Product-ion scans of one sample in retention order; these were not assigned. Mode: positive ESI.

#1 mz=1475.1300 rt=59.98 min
over 25% at m/z 605.655,606.629,728.674,729.661,746.594,747.657.
5 to 25% at m/z 364.316,365.343,390.289,587.570,968.980,969.989,995.965.
up to 5% at m/z 607.382.

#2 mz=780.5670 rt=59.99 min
over 25% at m/z 390.405,391.384,392.397,393.359,418.408,639.752,721.599,762.756.
5 to 25% at m/z 388.359,389.368,394.379,417.350,419.326,600.731.

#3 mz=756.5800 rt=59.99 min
over 25% at m/z 184.073,365.305,366.308,367.311.
5 to 25% at m/z 293.305,390.276,391.279,392.285.
up to 5% at m/z 95.085,109.101,292.299,294.307,327.065,738.576.

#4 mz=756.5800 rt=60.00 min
over 25% at m/z 366.345,390.336,391.324,392.320,738.633.
5 to 25% at m/z 365.382,367.346,615.683.
up to 5% at m/z 184.078,293.323,393.214,417.406,418.356,587.676.

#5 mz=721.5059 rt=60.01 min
over 25% at m/z 184.073.
5 to 25% at m/z 185.077,186.077,248.164,290.158,325.087,365.301,495.253,499.163,551.289,608.387,650.088,674.144,702.437.

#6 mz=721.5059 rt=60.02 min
over 25% at m/z 184.059,581.691,663.598.
5 to 25% at m/z 185.025,186.123,579.678,580.737.
up to 5% at m/z 166.061,239.172,266.799,380.430,664.485,675.961,704.715.

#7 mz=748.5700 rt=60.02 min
over 25% at m/z 607.660.
5 to 25% at m/z 184.091,605.688,606.686.
up to 5% at m/z 185.076,186.078,608.635.

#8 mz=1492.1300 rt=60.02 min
over 25% at m/z 184.073,605.547.
5 to 25% at m/z 106.893,297.137,338.793,461.990,495.249,496.253,552.322,572.322,833.901,867.963,1099.104,1400.447.

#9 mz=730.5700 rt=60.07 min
over 25% at m/z 364.328,365.326,366.350,390.353,391.365,392.355,589.648,712.706.
5 to 25% at m/z 339.359,340.338,341.328,367.367,393.364,711.664.

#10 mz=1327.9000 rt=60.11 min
over 25% at m/z 608.551,663.462,664.600,665.643.
5 to 25% at m/z 495.569,496.347,497.327,551.817,552.614,607.166,609.576,744.911,760.838,1183.590.

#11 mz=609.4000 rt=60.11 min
over 25% at m/z 496.270,497.272,553.334.
5 to 25% at m/z 441.207,495.256,552.332,609.398.
up to 5% at m/z 300.895,302.910,319.267,440.209,533.129,551.312,607.385.

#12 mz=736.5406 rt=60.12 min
over 25% at m/z 184.073,292.299.
5 to 25% at m/z 185.077.
up to 5% at m/z 95.085,109.101,186.078,266.285,318.317,446.304,495.256,496.257,551.324,607.386.

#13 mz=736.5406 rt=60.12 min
over 25% at m/z 292.297,663.514.
5 to 25% at m/z 184.011,185.115.
up to 5% at m/z 186.098,294.362,446.431,582.701,607.540,612.775,664.545,693.707,718.801,719.659.

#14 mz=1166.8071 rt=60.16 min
over 25% at m/z 680.815,807.193,842.848,972.375,1004.885,1149.062.
5 to 25% at m/z 420.462,520.927,556.488,581.543,642.564,678.931,842.047,1025.772.

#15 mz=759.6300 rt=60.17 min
over 25% at m/z 184.038,618.687.
5 to 25% at m/z 184.869,741.727.
up to 5% at m/z 429.297,504.423,605.728,617.769,716.677.

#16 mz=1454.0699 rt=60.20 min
over 25% at m/z 339.330,361.392,363.381,364.409,607.550,702.457,726.844,728.655,752.667,788.782,951.039,1088.058.
5 to 25% at m/z 390.342,720.665.

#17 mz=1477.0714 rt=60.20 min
over 25% at m/z 591.814,605.632,606.612,607.715,608.732,730.699,731.769,732.772,746.716,747.703,749.755.
5 to 25% at m/z 589.784,590.713,748.784.

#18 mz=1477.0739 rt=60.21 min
over 25% at m/z 605.671,606.758,607.678,728.678,729.703,730.715,731.707,746.901,747.742,748.743.
5 to 25% at m/z 366.237,590.657,608.698,749.743.

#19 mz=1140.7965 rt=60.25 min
over 25% at m/z 536.497,624.753,654.893,755.937,785.168,816.632,978.816,1000.258,1081.009.
5 to 25% at m/z 405.301,441.297,527.562,540.341,569.868.

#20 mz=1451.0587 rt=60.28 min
over 25% at m/z 605.654,606.679,607.644,704.662,747.774,748.425,749.206.
5 to 25% at m/z 563.627,705.786,937.960.
up to 5% at m/z 277.020,596.942.

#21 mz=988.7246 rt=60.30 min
over 25% at m/z 646.756,970.872.
5 to 25% at m/z 808.833,970.206.
up to 5% at m/z 384.323,426.221,427.258,428.268,628.673,664.151,664.868,826.667,930.823,971.693.

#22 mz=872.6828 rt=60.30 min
over 25% at m/z 309.250,687.669,814.685.
5 to 25% at m/z 184.081,307.321,311.267,854.718.
up to 5% at m/z 605.460,685.715,688.433,812.585,813.681,815.427,855.849.

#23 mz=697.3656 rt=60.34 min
over 25% at m/z 323.290,340.005,680.258.
5 to 25% at m/z 305.266,678.917.
up to 5% at m/z 165.129,209.213,324.164,566.774,678.109,680.947.

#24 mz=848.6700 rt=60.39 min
over 25% at m/z 183.991,789.640,790.809,830.705.
5 to 25% at m/z 184.973,245.937,510.477,607.791,663.778,707.862,788.977,831.786.
up to 5% at m/z 589.653,665.758.

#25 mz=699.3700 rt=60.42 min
over 25% at m/z 323.329,324.396,325.341,681.814,682.514.
5 to 25% at m/z 305.382,307.368,340.138,341.179,342.078,568.836,680.968.
up to 5% at m/z 567.720,683.206.

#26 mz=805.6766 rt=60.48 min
over 25% at m/z 184.055.
5 to 25% at m/z 747.729,787.833.
up to 5% at m/z 184.939,606.671,620.740,746.818.

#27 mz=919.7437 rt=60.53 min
over 25% at m/z 184.073.
5 to 25% at m/z 356.104,357.107,358.110.
up to 5% at m/z 125.000,259.131,333.099,359.112,788.614.

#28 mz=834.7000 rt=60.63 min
over 25% at m/z 184.073,185.076.
5 to 25% at m/z 146.981,186.077,629.549,651.530.
up to 5% at m/z 125.000,187.081,605.527,775.517.

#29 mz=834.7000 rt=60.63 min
over 25% at m/z 184.048,185.062,775.623.
5 to 25% at m/z 186.056,651.702,816.800.
up to 5% at m/z 187.138,496.542,652.461,654.737,693.690,774.762,776.576,817.672.

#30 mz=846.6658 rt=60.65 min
over 25% at m/z 661.703,684.843,788.697.
5 to 25% at m/z 659.994,660.729,683.823,787.996.
up to 5% at m/z 184.091,565.557,645.692,662.505,682.876,705.645,828.549.

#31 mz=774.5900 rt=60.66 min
over 25% at m/z 184.013,633.683.
5 to 25% at m/z 184.981,631.703,632.695.
up to 5% at m/z 186.044,635.379,756.766.

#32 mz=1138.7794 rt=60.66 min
over 25% at m/z 272.209,509.289,534.475,535.376,536.710,552.587,553.733,976.976,1106.834,1121.166,1138.765.
5 to 25% at m/z 359.354,578.355,1060.174.

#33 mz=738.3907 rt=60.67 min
over 25% at m/z 267.276,663.543,695.566.
5 to 25% at m/z 164.040,268.205,292.325,400.386,558.614,576.763,694.795,696.615,720.790,721.894.
up to 5% at m/z 615.598.

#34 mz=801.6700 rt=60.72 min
over 25% at m/z 184.011.
5 to 25% at m/z 185.032,186.026,660.660,783.734.
up to 5% at m/z 658.842,742.725.

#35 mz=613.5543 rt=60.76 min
over 25% at m/z 279.275,557.515,595.603.
5 to 25% at m/z 261.259,277.272,287.259,305.285,356.267,357.125,358.163,501.524,539.665,577.692,596.523.

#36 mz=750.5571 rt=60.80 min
over 25% at m/z 390.297,609.693,707.540.
5 to 25% at m/z 184.011,361.379,412.410,607.669,608.680,626.700,732.716.
up to 5% at m/z 364.301,387.422,459.300,484.282.

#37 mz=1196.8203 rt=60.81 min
over 25% at m/z 524.500,540.932,676.246,710.865,786.305,1034.949,1120.860,1178.920.
5 to 25% at m/z 562.420,592.455,594.412,1138.913,1161.502,1165.067.

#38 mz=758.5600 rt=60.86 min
over 25% at m/z 184.062,617.697.
5 to 25% at m/z 365.304,366.345,367.337,393.401,740.714.
up to 5% at m/z 364.292,392.405,394.414,503.139,596.791,616.726,618.428.

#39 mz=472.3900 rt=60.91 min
over 25% at m/z 380.437.

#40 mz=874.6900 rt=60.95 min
over 25% at m/z 184.076,689.749,816.828,856.723.
5 to 25% at m/z 687.780,688.804,691.677,712.834,788.682,789.732,814.821,815.674,857.870.
up to 5% at m/z 510.444.

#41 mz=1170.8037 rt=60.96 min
over 25% at m/z 584.324,683.893,684.851,1008.893,1134.836,1153.020.
5 to 25% at m/z 527.603,540.503,613.818,666.821,682.806,810.916,846.922,912.680.

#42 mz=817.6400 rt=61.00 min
over 25% at m/z 184.073,185.077.
5 to 25% at m/z 186.077.
up to 5% at m/z 125.000,187.081.

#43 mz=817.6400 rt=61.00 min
over 25% at m/z 184.002,184.992,632.653.
5 to 25% at m/z 186.015,631.750.
up to 5% at m/z 187.069,526.529,533.586,552.511,676.650,719.647,758.590,799.793,800.466.

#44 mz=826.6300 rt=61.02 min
over 25% at m/z 184.048,767.621.
up to 5% at m/z 185.151,524.549,542.502,641.628,643.621,685.709,766.711,768.774,808.837.

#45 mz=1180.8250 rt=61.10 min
over 25% at m/z 576.648,578.400,592.509,693.734,694.928,749.594,856.908,1018.928,1123.408,1134.864,1163.043.
5 to 25% at m/z 593.708,692.896,1164.162.

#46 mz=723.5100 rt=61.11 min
over 25% at m/z 184.028,371.120,599.646,664.575,706.277.
5 to 25% at m/z 185.158,186.087,339.904,372.100,373.111,598.702,625.697,663.590,704.888.

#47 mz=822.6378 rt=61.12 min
over 25% at m/z 183.998,681.644,763.661.
5 to 25% at m/z 556.407.
up to 5% at m/z 497.238,506.465,639.629,642.660,762.662,764.658,779.704,804.721.

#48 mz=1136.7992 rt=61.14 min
over 25% at m/z 550.553,632.721,650.804,974.872.
5 to 25% at m/z 324.054,392.352,408.282,522.187,575.462,578.357,779.672,885.221,995.194,1119.255.

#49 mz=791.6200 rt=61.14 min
over 25% at m/z 184.073,185.077.
5 to 25% at m/z 186.077.
up to 5% at m/z 124.999,187.080.

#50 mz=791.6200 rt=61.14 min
over 25% at m/z 184.057,606.646.
5 to 25% at m/z 185.021,186.088,605.619.
up to 5% at m/z 187.062,506.541,525.657,650.847,667.990,693.763.

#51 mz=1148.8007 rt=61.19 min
over 25% at m/z 522.480,643.739,644.942,645.906,661.959,662.849,986.872,1131.075.
5 to 25% at m/z 545.466,548.425,616.976,824.600,1007.893,1113.260.

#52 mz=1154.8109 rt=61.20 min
over 25% at m/z 498.372,566.636,567.366,576.375,632.276,650.100,668.796,828.726,830.073,830.724,991.874,992.880,1136.894,1137.518.

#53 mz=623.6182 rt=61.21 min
over 25% at m/z 282.280,565.661,604.735,605.723.
5 to 25% at m/z 264.309,265.264,283.257,341.388,566.325,567.426,587.839,606.647.
up to 5% at m/z 382.449,586.765.

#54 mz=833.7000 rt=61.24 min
over 25% at m/z 184.013.
5 to 25% at m/z 185.006,186.055,648.770,774.725,815.783.
up to 5% at m/z 650.799,692.695,774.096,775.806.

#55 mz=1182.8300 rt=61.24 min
over 25% at m/z 580.267,622.543,678.984,694.577,696.817,813.822,858.672,1164.889.
5 to 25% at m/z 569.615,613.769,695.675,798.689,923.966,1138.093.

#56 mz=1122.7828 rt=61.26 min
over 25% at m/z 522.408,535.369,562.401,617.839,618.753,634.687,635.844,636.764,960.906.
5 to 25% at m/z 520.456,536.426,784.319,978.886,1104.960.

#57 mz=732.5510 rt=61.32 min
over 25% at m/z 184.066,364.294,365.319,591.660.
5 to 25% at m/z 184.804,366.306,367.364,368.373,369.419,392.359,393.360,713.690,714.687.
up to 5% at m/z 394.411.

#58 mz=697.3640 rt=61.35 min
over 25% at m/z 323.351,340.067,678.808,680.232.
up to 5% at m/z 311.382,322.156,324.196,566.816,577.560,642.014,660.727,661.748,678.163,681.323.

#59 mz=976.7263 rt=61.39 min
over 25% at m/z 958.900.
5 to 25% at m/z 372.116,634.671,796.673,814.708,958.223.
up to 5% at m/z 338.084,373.081,390.130,616.664,633.655,651.975,652.826,916.831.

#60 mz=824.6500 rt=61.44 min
over 25% at m/z 184.082,683.705.
5 to 25% at m/z 765.630.
up to 5% at m/z 184.966,508.489,684.603.

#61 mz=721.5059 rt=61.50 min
over 25% at m/z 184.004,663.473.
5 to 25% at m/z 184.993,581.605,703.738,704.709,705.600.
up to 5% at m/z 186.072,538.597,580.662,597.672,598.663,603.683,664.634.

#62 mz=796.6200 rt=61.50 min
over 25% at m/z 184.009,655.656.
5 to 25% at m/z 556.448,616.667,634.700,737.586.
up to 5% at m/z 480.495,508.527,528.521,613.653,618.476,656.436,753.606,778.821.

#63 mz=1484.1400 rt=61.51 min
over 25% at m/z 392.379,730.755,754.731.
5 to 25% at m/z 364.335,367.448,390.373,391.445,589.533,613.636,712.760,753.877,977.008,981.013,1005.099.

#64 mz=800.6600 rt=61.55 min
over 25% at m/z 184.097,659.712.
5 to 25% at m/z 657.705,658.735,782.824.
up to 5% at m/z 185.059,660.662.

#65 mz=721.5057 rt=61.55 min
over 25% at m/z 184.044.
5 to 25% at m/z 185.051,580.697.
up to 5% at m/z 371.176,482.535,483.690,579.555,581.383,606.670,661.736,676.037,702.751,703.890,705.133.

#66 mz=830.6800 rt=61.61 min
over 25% at m/z 184.029,812.773.
5 to 25% at m/z 184.988,645.764,668.738.
up to 5% at m/z 631.744,644.766,650.742,667.694,770.620,771.827,772.731,813.710.

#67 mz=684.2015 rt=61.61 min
over 25% at m/z 149.045,221.084,225.043,285.009,341.017,355.070,359.028.
5 to 25% at m/z 167.055,239.095,281.051,299.061,400.984,418.995,429.088.

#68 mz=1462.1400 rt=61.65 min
over 25% at m/z 730.542,731.687,732.767.
5 to 25% at m/z 364.240,392.326,393.327,589.614,590.724,591.604,953.937,954.952,981.235,982.191,983.052.

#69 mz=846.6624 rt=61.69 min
over 25% at m/z 184.085,661.735.
5 to 25% at m/z 185.067,660.893,787.769,788.774,828.928.
up to 5% at m/z 659.830,662.915,684.719,705.795,748.805,803.644,830.071.

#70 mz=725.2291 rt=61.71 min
over 25% at m/z 361.385,364.328,390.375,600.697,666.674,681.526,682.691,706.696,707.764.
5 to 25% at m/z 451.322,601.637,627.765,669.567,708.772.

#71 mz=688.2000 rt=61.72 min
over 25% at m/z 149.044,221.084,223.080,225.043,227.039,287.007,343.015,357.067,359.030,360.028,361.025,362.026,363.023.
5 to 25% at m/z 151.041.

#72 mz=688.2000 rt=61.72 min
over 25% at m/z 430.149,431.162,432.140,433.142.
5 to 25% at m/z 283.270,343.082,344.068,345.050,355.111,356.182,357.189,358.116,359.119,429.236.

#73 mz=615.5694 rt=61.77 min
over 25% at m/z 305.305,597.695.
5 to 25% at m/z 264.250,287.223,293.256,315.385,333.394,579.701,596.689,598.594.
up to 5% at m/z 175.130,191.202,265.224,357.132.

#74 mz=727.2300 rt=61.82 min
over 25% at m/z 363.271,364.261,365.295,390.326.
5 to 25% at m/z 337.303,388.290,391.254,596.737,683.645,684.613,708.715,709.716.
up to 5% at m/z 392.336,586.703.

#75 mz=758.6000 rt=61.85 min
over 25% at m/z 184.103,368.385,390.331,391.335,392.325,740.696.
5 to 25% at m/z 367.380,369.376,418.362,419.389,420.368,617.718.
up to 5% at m/z 340.339,393.291.

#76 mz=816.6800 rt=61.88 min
over 25% at m/z 184.073.
5 to 25% at m/z 185.077,186.077.
up to 5% at m/z 125.000.

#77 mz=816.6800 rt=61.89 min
over 25% at m/z 184.050,185.025,631.733,798.837.
5 to 25% at m/z 186.006.
up to 5% at m/z 187.053,534.576,630.667,632.535,654.833,675.790,739.715,799.770.

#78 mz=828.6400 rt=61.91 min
over 25% at m/z 184.072.
5 to 25% at m/z 643.671,666.703,769.638.
up to 5% at m/z 185.055,564.474,645.782,667.475,687.735,768.785,770.781,785.814,810.697.

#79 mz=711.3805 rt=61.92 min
over 25% at m/z 337.353,340.056,694.223.
5 to 25% at m/z 319.336,578.723,580.806,590.717,591.689,612.695,613.624,665.627,692.822.
up to 5% at m/z 264.253,442.361.

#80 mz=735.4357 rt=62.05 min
over 25% at m/z 184.041,379.431,593.678.
5 to 25% at m/z 185.038,322.008,361.410,394.290,395.406,592.760,594.660,637.621,716.711,717.833,718.521.

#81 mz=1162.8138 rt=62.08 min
over 25% at m/z 657.865,658.876,676.156,676.854,838.907,1000.915.
5 to 25% at m/z 560.531,646.871,656.945,660.873,674.659,837.882,1000.030,1145.032.

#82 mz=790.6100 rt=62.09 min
over 25% at m/z 184.073.
5 to 25% at m/z 185.077,186.077.
up to 5% at m/z 125.000,605.549,790.621.

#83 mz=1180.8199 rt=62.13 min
over 25% at m/z 498.341,550.288,576.418,578.336,594.390,620.365,1162.896.
5 to 25% at m/z 382.469,568.249,574.623,579.825,657.704,748.360,975.219.

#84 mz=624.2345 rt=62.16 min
over 25% at m/z 149.044,221.084,222.084,225.042,226.043,239.094,240.095,295.103,296.103,299.061,300.061.
5 to 25% at m/z 167.055,281.051,282.051.

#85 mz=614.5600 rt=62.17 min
over 25% at m/z 264.268.
5 to 25% at m/z 250.252,252.269,262.252,265.271,282.279,469.516,596.577.
up to 5% at m/z 121.102,146.154,266.285,292.299,357.065,468.510.

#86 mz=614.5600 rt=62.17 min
over 25% at m/z 264.242,314.247,340.271,579.602,595.724,596.683,597.598.
5 to 25% at m/z 265.256,313.243,315.224,339.323,341.358,357.068,469.553.

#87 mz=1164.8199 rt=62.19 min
over 25% at m/z 556.496,560.415,562.429,578.751,603.557,605.656,676.990,840.753,969.804,1105.081,1147.041.
5 to 25% at m/z 590.513,981.983,1002.806.

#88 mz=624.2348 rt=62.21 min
over 25% at m/z 149.045,221.084,225.043,239.094,295.103,299.061.
5 to 25% at m/z 167.055,207.031,281.051,313.113,355.069,369.122.
up to 5% at m/z 227.022,359.028.

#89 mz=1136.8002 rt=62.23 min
over 25% at m/z 631.771,632.684,648.737,649.809,650.751,975.072.
5 to 25% at m/z 508.395,562.456,630.700,634.881,812.871,974.062,1078.809,1118.951.

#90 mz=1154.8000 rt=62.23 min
over 25% at m/z 551.401,567.435,570.282,667.754,668.774,776.604,830.182,1007.987,1094.911,1137.073.
5 to 25% at m/z 424.337,552.317,619.353,1040.978.

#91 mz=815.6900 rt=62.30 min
over 25% at m/z 184.092.
5 to 25% at m/z 185.099,186.113,797.792.

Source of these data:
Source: Homo sapiens
Mass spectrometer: LTQ Orbitrap Velos
Study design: Lipidomics of primary human airway epithelial cells infected with recombinant icMERS-CoV or mock-treated, sampled over a 0 to 48 h time course. The design compares infected with time-matched mock cells to define the host lipid response.
Treatment: icMERS-CoV infection
Method: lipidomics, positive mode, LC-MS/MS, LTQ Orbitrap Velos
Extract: MPLEx chloroform/methanol, lipid phase
Material: primary human airway epithelial cells
Time: 0 h
Dataset: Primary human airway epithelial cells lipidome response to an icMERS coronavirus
